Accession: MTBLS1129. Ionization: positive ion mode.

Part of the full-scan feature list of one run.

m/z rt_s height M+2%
348.068 33 1.7e4 -
192.159 33 8.3e3 -
160.021 33 5.7e3 -
249.049 33 4.7e3 -
201.007 33 3.2e4 -
110.012 33 3.2e4 -
113.963 33 3.1e4 5
152.003 33 3.0e4 -
110.976 33 2.8e4 -
170.013 33 2.8e4 -
226.961 33 2.7e4 -
128.986 33 2.1e4 -
136.025 33 1.8e4 -
119.020 33 1.3e4 -
252.988 33 1.3e4 -
144.102 33 1.0e4 -
173.013 33 8.9e3 -
154.035 33 7.7e3 -
315.025 33 6.8e3 -
260.043 33 5.9e3 -
316.989 33 5.9e3 -
375.008 33 5.8e3 -
393.003 33 5.3e3 -
237.030 34 3.1e4 -
297.014 34 1.9e4 -
346.996 34 1.4e4 -
338.100 34 5.8e3 -
244.971 34 5.0e3 -
167.513 34 5.0e3 -
191.981 34 4.9e3 -
424.993 34 4.8e3 -
183.007 34 4.4e3 -
204.383 34 2.8e4 -
145.051 34 1.9e4 -
265.023 34 1.8e4 -
302.972 34 6.5e3 -
158.506 34 5.3e3 -
365.008 34 5.7e3 -
96.045 34 7.6e3 -
368.021 34 6.3e3 -
495.092 35 4.8e3 -
444.010 35 2.8e4 9
182.529 35 6.9e3 -
324.043 35 5.6e3 -
513.057 35 4.5e3 -
347.040 35 2.1e4 -
291.063 35 2.0e4 -
691.066 35 1.6e4 19
290.081 35 1.4e4 -
675.096 35 1.2e4 -
362.010 35 9.1e3 -
251.068 35 8.1e3 -
637.139 35 7.3e3 43
518.550 35 6.4e3 -
364.048 35 6.1e3 -
338.050 35 5.3e3 -
110.036 36 3.1e4 -
328.534 36 1.7e4 -
120.020 36 8.5e3 -
346.539 36 7.8e3 -
789.034 36 7.8e3 -
295.065 36 7.3e3 -
260.516 36 7.3e3 -
466.097 36 6.6e3 31
245.058 36 6.5e3 -
320.545 36 5.4e3 -
205.021 36 1.7e4 13
193.003 36 1.5e4 -
272.967 36 1.2e4 -
670.074 36 1.1e4 -
357.035 36 9.7e3 -
332.073 36 9.4e3 -
117.519 36 7.6e3 -
108.514 36 6.4e3 -
94.040 36 5.0e3 -
269.522 36 4.8e3 -
237.989 36 1.3e4 -
222.013 36 7.9e3 -
374.026 36 7.1e3 -
499.030 36 5.9e3 -
239.009 36 4.5e3 -
166.073 37 4.4e3 -
124.040 37 4.4e3 -
347.026 38 1.3e4 -
404.016 38 1.3e4 -
213.015 38 8.1e3 -
258.943 38 4.5e3 -
390.981 38 4.5e3 -
229.155 38 1.5e4 -
422.028 38 6.6e3 -
390.988 38 4.5e3 -
188.022 39 4.4e3 -
282.119 40 1.3e4 -
139.987 40 4.6e3 -
150.077 40 5.4e3 -
405.208 40 2.0e4 -
255.006 40 5.5e3 -
280.092 40 4.6e3 -
202.518 41 1.2e4 -
258.113 41 4.4e3 -
